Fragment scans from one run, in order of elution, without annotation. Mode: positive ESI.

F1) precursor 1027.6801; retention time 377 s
>50%: 562.1328. 20-50%: 377.3167 / 395.0759 / 395.3283 / 516.1257 / 563.1453 / 938.4432. 5-20%: 140.0730 / 266.1470 / 377.0673 / 423.0769 / 481.0690 / 536.1519 / 544.1207 / 580.1581 / 581.1430 / 939.4518 / 940.4552.

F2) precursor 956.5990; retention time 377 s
>50%: 235.1472 / 250.1691 / 395.0902 / 428.2962 / 445.3079 / 505.2063 / 511.3326 / 562.1232 / 563.1541 / 685.2801 / 770.2590 / 921.4377 / 939.4460 / 940.4384. 20-50%: 264.1818 / 340.1247 / 512.3199 / 544.2034.

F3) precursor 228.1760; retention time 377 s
>50%: 143.0860 / 171.1142 / 185.0939 / 186.1313 / 187.0745 / 188.0600 / 188.0699 / 198.1005 / 217.0985 / 228.1790. 20-50%: 102.0922 / 133.0878 / 173.1027 / 181.0723 / 185.1317 / 186.0497 / 190.0648 / 212.1160.

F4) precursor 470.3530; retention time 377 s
>50%: 315.1625 / 439.2793 / 452.3537 / 453.2899 / 455.2927. 20-50%: 159.1201 / 181.1077 / 199.1115 / 248.1358 / 297.1419 / 358.1293 / 408.3111 / 437.2813 / 440.3040 / 441.3114 / 454.2798 / 454.3260 / 455.3205.

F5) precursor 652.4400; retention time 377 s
>50%: 276.0830 / 377.3180. 5-20%: 183.1147 / 251.1803 / 252.1824 / 277.0856 / 293.2234 / 378.3208. <5%: 197.1300 / 209.1394 / 278.0890 / 379.3253.

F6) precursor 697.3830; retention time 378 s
>50%: 697.3224. <5%: 697.4081 / 697.4581.

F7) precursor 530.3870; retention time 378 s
>50%: 487.2974 / 491.2698 / 513.3284 / 515.2744. 20-50%: 108.0872 / 171.1178 / 213.1241 / 219.0484 / 269.1966 / 373.1539 / 437.2285 / 437.3412 / 445.3407 / 454.2890 / 470.3437 / 491.2992 / 498.2856 / 511.3114.

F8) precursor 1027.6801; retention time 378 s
>50%: 109.0996 / 133.1004 / 151.1133 / 169.1234. 20-50%: 107.0842 / 123.1147 / 127.1106. 5-20%: 81.0716 / 110.1016 / 124.1197 / 152.1174 / 321.2518 / 337.2329 / 467.2960 / 553.2043 / 562.1322 / 570.1616 / 731.2728.

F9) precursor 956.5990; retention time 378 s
>50%: 107.0516 / 231.1212 / 326.1403 / 379.9298 / 398.1249 / 430.0629 / 515.3176 / 546.2143 / 768.3751 / 900.3664 / 910.4510. 20-50%: 274.0942 / 364.0969 / 374.1008 / 410.1588 / 603.3172 / 792.4187 / 922.4637.

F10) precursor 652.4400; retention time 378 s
>50%: 276.0830. 20-50%: 377.3194. 5-20%: 125.1348 / 251.1810 / 252.1821 / 253.1928 / 277.0830 / 293.2181 / 293.2303 / 378.3194 / 589.3881. <5%: 157.0956 / 216.0627 / 294.2328 / 379.3257 / 390.3158.

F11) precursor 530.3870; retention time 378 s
>50%: 274.2495 / 278.9991 / 355.2208 / 471.3529 / 491.3116 / 493.3130 / 499.3012 / 530.3885. 20-50%: 107.0851 / 109.1018 / 170.1118 / 267.1612 / 271.1760 / 406.1537 / 440.3210 / 470.3400 / 512.3691 / 513.3800.

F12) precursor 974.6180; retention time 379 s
>50%: 726.3639 / 788.4069. 20-50%: 375.2981 / 427.3056 / 617.3028 / 618.3174 / 872.4468. 5-20%: 376.3155 / 428.1487 / 533.2781 / 562.1037 / 782.3939 / 786.4607 / 793.2944 / 805.4370 / 820.5999 / 972.5533 / 974.6155.

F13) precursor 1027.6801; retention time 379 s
>50%: 109.1004 / 133.1007 / 151.1107 / 169.1214. 20-50%: 123.1163 / 229.1423. 5-20%: 67.0558 / 81.0691 / 105.0681 / 107.0843 / 110.1046 / 127.0764 / 127.1116 / 134.1033 / 152.1134 / 170.1264 / 355.2405 / 570.1576.

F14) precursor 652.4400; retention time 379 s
>50%: 276.0845 / 377.3200. 5-20%: 183.1230 / 251.1788 / 277.0878 / 293.2264 / 294.2299 / 378.3234. <5%: 252.1853 / 253.1821 / 278.0882 / 307.2360 / 611.3784.

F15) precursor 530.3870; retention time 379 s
>50%: 276.2776 / 279.0008 / 280.9996 / 410.3254 / 466.2273 / 470.3415 / 492.3101 / 492.3290 / 499.3038 / 530.3907. 20-50%: 109.1016 / 116.0286 / 254.2824 / 374.2962 / 424.3357 / 444.9554 / 491.3120 / 515.3226.

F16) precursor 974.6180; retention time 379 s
>50%: 123.1150 / 171.1220 / 349.1115 / 376.2984 / 395.0802 / 401.1389 / 416.3434 / 423.0674 / 478.0718 / 481.1393 / 490.1281 / 555.2769 / 606.3810 / 767.4287 / 939.4694 / 972.5475. 20-50%: 368.1324 / 957.7452.

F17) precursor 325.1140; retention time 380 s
>50%: 251.1174 / 279.1115. 20-50%: 195.0535 / 236.0935. 5-20%: 222.0776 / 224.1054 / 252.1215 / 269.1270 / 280.1158 / 297.1215. <5%: 167.0584 / 237.0979.

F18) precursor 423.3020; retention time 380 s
>50%: 209.1319 / 265.1588 / 267.1725 / 297.1776 / 298.1883 / 301.1821 / 365.2838 / 366.1620 / 391.2990 / 405.2711 / 405.3143 / 407.2892. 20-50%: 133.1006 / 173.0966 / 185.0960 / 203.1070 / 299.2007 / 321.2216.

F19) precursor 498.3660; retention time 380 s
>50%: 236.1484 / 443.2698 / 480.3674. 20-50%: 444.2758 / 481.3685 / 482.3834. 5-20%: 144.1021 / 237.1537 / 273.1584 / 387.2078 / 388.2147 / 407.2668 / 423.2962 / 467.2856 / 483.3855. <5%: 445.2556 / 445.2799 / 482.3062.

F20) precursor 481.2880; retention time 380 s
>50%: 481.2929. 5-20%: 321.2636 / 443.2644. <5%: 232.1238 / 236.0528 / 303.2492 / 329.1765 / 355.2478 / 396.1889 / 421.2593 / 422.3247 / 434.3373 / 463.2756 / 464.2706 / 464.3057 / 464.3614 / 465.3397 / 466.3189.

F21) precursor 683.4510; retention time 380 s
>50%: 437.2506 / 455.2590. 20-50%: 438.2508 / 623.3782. 5-20%: 269.1353 / 377.2289 / 395.2419 / 456.2628 / 624.3735. <5%: 439.2521.

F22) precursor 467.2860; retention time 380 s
>50%: 273.1519 / 273.1661 / 423.2874 / 423.3073 / 439.2972. 20-50%: 274.1648 / 282.1826 / 317.2411 / 411.3023 / 424.2990. 5-20%: 159.1205 / 277.1805 / 301.1581 / 318.2440 / 365.2526 / 449.2803 / 451.3246 / 453.3209.

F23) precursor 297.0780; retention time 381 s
>50%: 195.0533 / 251.1167 / 279.1081 / 280.1158. 20-50%: 203.0756 / 224.0925 / 231.0685 / 252.1148 / 281.1424. 5-20%: 135.1139 / 195.1135 / 213.1550 / 236.0961 / 237.1170 / 241.1541 / 256.2561 / 269.1550 / 281.1817.

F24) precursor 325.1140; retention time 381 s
>50%: 251.1179 / 279.1132. 20-50%: 195.0538 / 224.1089. 5-20%: 184.1245 / 195.2260 / 214.1297 / 225.1282 / 236.0911 / 252.1148 / 252.1290 / 257.1131 / 265.1277 / 266.1470 / 269.1276 / 280.1189 / 284.2969 / 293.1950.

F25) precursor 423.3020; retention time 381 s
>50%: 165.0908 / 259.1700 / 265.1600 / 298.1940 / 391.2975 / 405.2755 / 405.3109 / 407.2952. 20-50%: 203.1059 / 209.1310 / 225.1246 / 243.1349 / 267.1719 / 283.1734 / 295.2072 / 297.1809 / 366.3371 / 408.2922.

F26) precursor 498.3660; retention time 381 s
>50%: 236.1487 / 443.2697 / 480.3644. 20-50%: 387.2063 / 444.2733 / 482.3812. 5-20%: 237.1540 / 282.1816 / 331.1466 / 407.2686 / 408.2713 / 439.2846 / 469.3034 / 470.3495 / 481.2984 / 481.3658 / 483.3835. <5%: 392.3082.

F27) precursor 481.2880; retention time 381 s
>50%: 481.2879. 5-20%: 147.1131 / 187.1088 / 246.1119 / 321.2589 / 370.2317 / 407.2548 / 421.2798 / 422.2811 / 434.3479 / 462.3408 / 464.3051 / 465.2860 / 466.3118 / 467.2754. <5%: 297.1486 / 320.2556 / 350.2531.

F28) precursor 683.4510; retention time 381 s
>50%: 437.2459 / 455.2628 / 623.3771. 20-50%: 173.1273 / 262.2525 / 438.2621 / 624.3779 / 664.6475. 5-20%: 238.0760 / 280.2528 / 295.1645 / 370.2831 / 444.2971 / 494.2955 / 552.0468 / 653.3284 / 664.6101 / 666.4343.

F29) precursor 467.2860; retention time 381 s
>50%: 156.1014 / 282.1779 / 282.1956 / 439.3043 / 453.3012. 20-50%: 110.0959 / 271.1353 / 278.2484 / 280.2708 / 283.1332 / 324.2559 / 395.2689 / 423.3016 / 424.2962 / 427.3292 / 435.2970 / 440.2924 / 451.2791.

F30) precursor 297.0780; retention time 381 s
>50%: 195.0529 / 240.1464 / 251.1215 / 253.1629 / 279.1059 / 283.1726. 20-50%: 171.0814 / 177.0854 / 211.1109 / 223.1432 / 232.1292 / 235.1481 / 244.2964 / 256.2597 / 265.1562 / 279.1443 / 281.1742 / 282.1555.

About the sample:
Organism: Lecanicillium psalliotae
Acquired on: Xevo TQ MS
Strain: H35
Medium: brown rice
Study: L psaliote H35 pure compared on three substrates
